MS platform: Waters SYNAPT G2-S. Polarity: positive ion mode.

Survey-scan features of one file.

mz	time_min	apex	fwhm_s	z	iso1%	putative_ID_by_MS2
255.084	2.05	7.6e3	21	-	-
210.113	2.05	7.3e3	16	-	-
196.096	2.05	6.2e3	26	-	-
325.125	2.05	6.2e3	17	-	-
142.065	2.05	5.8e3	21	-	-
211.109	2.05	5.1e3	21	-	-
221.127	2.05	5.1e3	26	-	-
204.068	2.05	4.7e3	29	-	-
115.055	2.05	4.7e3	24	-	-
163.040	2.05	4.5e3	21	-	-
238.107	2.05	4.3e3	29	-	-
117.058	2.05	3.9e3	21	-	-
317.120	2.13	7.7e4	25	-	-
153.055	2.13	6.5e4	17	-	-
295.129	2.13	4.4e4	21	-	-
125.060	2.13	3.1e4	17	-	-
197.129	2.13	2.8e4	13	-	-
177.055	2.13	2.4e4	17	-	-
134.097	2.13	2.4e4	25	-	-
263.139	2.13	1.7e4	29	-	-
346.222	2.13	1.6e4	25	-	-
195.065	2.13	1.6e4	21	-	-
327.141	2.13	9.2e3	17	-	-
387.162	2.13	8.9e3	29	-	-
439.157	2.13	8.2e3	22	-	-
151.076	2.13	7.4e3	17	-	-
215.089	2.13	6.2e3	24	-	-
127.039	2.13	5.3e3	34	-	-
427.156	2.13	4.7e3	13	-	-
252.085	2.13	4.2e3	21	-	-
119.050	2.13	4.0e3	21	-	-
425.142	2.13	3.7e3	33	-	-
138.066	2.19	1.3e4	26	-	-
192.066	2.19	1.0e4	33	-	-
241.105	2.19	9.8e3	33	-	-
149.060	2.19	7.8e3	41	-	-
147.044	2.19	4.5e3	33	-	-
134.061	2.27	4.7e4	17	-	-
395.094	2.27	4.7e4	21	-	-
137.060	2.27	1.6e4	21	-	-
179.071	2.27	1.3e4	17	-	-
151.112	2.27	8.1e3	29	-	-
152.071	2.27	7.5e3	29	-	-
379.099	2.27	6.5e3	21	-	-
161.097	2.27	5.3e3	22	-	-
163.076	2.27	4.8e3	29	-	-
119.086	2.27	4.1e3	74	-	-
205.122	2.27	3.9e3	29	-	-
130.050	2.33	2.1e6	12	-	-
265.118	2.33	1.3e6	12	-	-	C13H16N2O4 [M+H]+
248.092	2.33	3.6e5	12	-	-
136.076	2.33	2.9e5	17	-	-
129.066	2.33	2.6e5	12	-	-
247.108	2.33	2.2e5	21	-	-
147.077	2.33	1.4e5	17	-	-
219.113	2.33	6.3e4	21	-	-
220.097	2.33	4.2e4	12	-	-
102.055	2.33	3.2e4	21	-	-
202.086	2.33	7.6e3	21	-	-
174.055	2.33	5.3e3	34	-	-
118.066	2.41	1.1e5	16	1	8
105.034	2.41	5.3e4	12	-	-
243.134	2.41	2.8e4	21	-	-
330.191	2.41	2.6e4	12	-	-
251.139	2.41	2.2e4	37	-	-
267.122	2.41	1.7e4	29	-	-
123.044	2.41	1.0e4	21	-	-
165.055	2.41	1.0e4	17	-	-
467.188	2.41	6.6e3	16	-	-
225.124	2.41	5.4e3	50	-	-
332.076	2.41	4.1e3	29	-	-
209.154	2.41	3.8e3	25	-	-
130.066	2.47	1.0e5	21	-	-
340.175	2.47	2.8e4	16	-	-
177.055	2.47	2.4e4	25	-	-
342.191	2.47	2.1e4	25	1	19
158.061	2.47	2.0e4	21	-	-
285.130	2.47	1.6e4	25	-	-
281.099	2.47	1.6e4	21	-	-
423.162	2.47	1.5e4	12	-	-
326.196	2.47	1.4e4	20	-	-
139.076	2.47	1.1e4	25	-	-
229.104	2.47	1.1e4	17	-	-
138.092	2.47	8.6e3	24	-	-
395.131	2.47	8.5e3	32	-	-
309.131	2.47	8.5e3	24	1	22
247.131	2.47	7.0e3	17	-	-
165.091	2.47	6.0e3	50	-	-
381.115	2.47	5.0e3	51	-	-
183.101	2.47	4.7e3	29	-	-
309.083	2.47	4.3e3	17	-	-
179.107	2.47	3.8e3	21	-	-
292.157	2.53	3.3e4	12	-	-
192.103	2.53	1.5e4	42	-	-
350.086	2.53	1.2e4	20	-	-
237.074	2.53	1.2e4	12	-	-
318.227	2.53	1.2e4	16	-	-
441.172	2.53	6.0e3	24	-	-
207.138	2.53	4.2e3	24	-	-
469.203	2.53	4.1e3	29	-	-
302.196	2.61	1.4e5	17	1	14
146.061	2.61	8.4e4	17	-	-
225.110	2.61	8.3e4	17	-	-
239.089	2.61	7.0e4	12	-	-
195.138	2.61	2.9e4	20	-	-
235.131	2.61	1.6e4	17	-	-
367.136	2.61	1.4e4	17	1	20
135.117	2.61	1.1e4	13	-	-
263.090	2.61	9.8e3	12	-	-
196.095	2.61	8.5e3	25	-	-
251.126	2.61	6.1e3	17	-	-
149.096	2.61	5.7e3	54	-	-
311.146	2.61	5.6e3	41	-	-
191.106	2.61	5.5e3	29	-	-
133.102	2.61	5.3e3	78	-	-
135.045	2.67	5.1e4	17	1	8
193.121	2.67	1.4e4	17	-	-
269.136	2.67	7.8e3	29	-	-
107.086	2.67	5.9e3	17	-	-
107.050	2.67	4.5e3	20	-	-
187.111	2.67	4.0e3	17	-	-
297.144	2.75	4.2e4	25	-	-	C14H21N2O5+
319.126	2.75	2.9e4	20	-	-
328.211	2.75	1.9e4	32	-	-
260.186	2.75	9.0e3	20	-	-
387.125	2.75	6.0e3	17	-	-
374.084	2.81	1.3e5	17	-	-
130.066	2.81	1.1e5	17	-	-
235.169	2.81	5.2e4	17	-	-	C15H23O2+
176.071	2.81	4.5e4	17	-	-	C10H10NO2+
199.021	2.81	3.2e4	17	-	-
237.074	2.81	3.0e4	20	-	-
177.128	2.81	1.8e4	25	-	-
451.193	2.81	1.4e4	17	1	26
429.211	2.81	1.2e4	24	-	-
137.060	2.81	9.2e3	29	-	-
217.159	2.81	6.1e3	25	-	-
133.065	2.81	5.0e3	17	-	-
105.070	2.81	5.0e3	61	-	-
167.071	2.89	1.4e4	20	-	-
383.130	2.89	1.3e4	41	1	19
239.125	2.89	9.6e3	24	-	-
249.110	2.89	9.1e3	15	-	-
230.079	2.89	3.9e3	25	-	-
397.110	2.95	1.4e4	12	-	-
166.086	2.95	1.1e4	17	-	-
221.078	2.95	8.9e3	17	-	-
293.146	2.95	5.0e3	29	-	-
163.076	2.95	4.4e3	17	-	-
315.124	2.95	3.6e3	24	-	-
279.131	3.01	2.0e5	15	-	-
257.150	3.01	1.7e5	12	-	-
344.206	3.01	9.2e4	12	1	16
305.111	3.01	5.1e4	24	-	-
272.186	3.01	3.8e4	15	1	15
130.050	3.01	2.0e4	15	-	-
359.131	3.01	1.1e4	15	-	-
147.078	3.01	1.0e4	15	-	-
129.067	3.01	8.4e3	24	-	-
425.177	3.01	7.3e3	15	1	19
181.086	3.01	7.1e3	15	-	-
471.219	3.01	6.7e3	15	-	-
427.193	3.01	5.7e3	20	-	-
453.208	3.01	4.5e3	40	-	-
307.114	3.01	4.4e3	29	-	-
109.065	3.01	3.9e3	15	-	-
111.081	3.01	3.8e3	28	-	-
383.167	3.01	3.7e3	15	-	-
239.089	3.09	4.5e4	24	-	-
316.212	3.09	1.4e4	17	1	19
207.100	3.09	6.6e3	45	-	-
209.079	3.09	6.3e3	20	-	-
123.081	3.09	5.3e3	28	-	-
265.105	3.09	5.2e3	45	-	-
211.131	3.09	5.2e3	25	-	-
151.076	3.09	3.9e3	17	-	-
399.125	3.15	8.7e3	17	1	18
469.167	3.15	5.3e3	17	-	-
370.186	3.15	4.0e3	25	-	-
166.086	3.23	4.7e4	17	1	9	C9H12NO2+
321.149	3.23	2.9e4	32	-	-
449.178	3.23	7.9e3	17	1	24
217.159	3.23	6.4e3	21	-	-
291.131	3.29	2.0e4	13	-	-
463.157	3.29	1.8e4	17	-	-	C21H28NaO10+
247.133	3.29	7.1e3	17	-	-
229.123	3.29	5.3e3	20	-	-
107.050	3.29	4.6e3	20	-	-
311.147	3.29	4.3e3	28	1	17
272.186	3.37	6.7e4	15	1	14
330.227	3.37	6.7e4	15	1	18
345.152	3.37	6.4e4	15	1	14
483.146	3.37	9.4e3	40	-	-
387.162	3.37	8.2e3	15	1	23
213.112	3.37	7.0e3	32	-	-
188.070	3.37	6.7e3	17	-	-
284.186	3.43	1.2e5	17	1	14
305.186	3.43	2.6e4	15	1	20
473.198	3.43	9.5e3	17	1	22
165.091	3.43	5.6e3	17	-	-
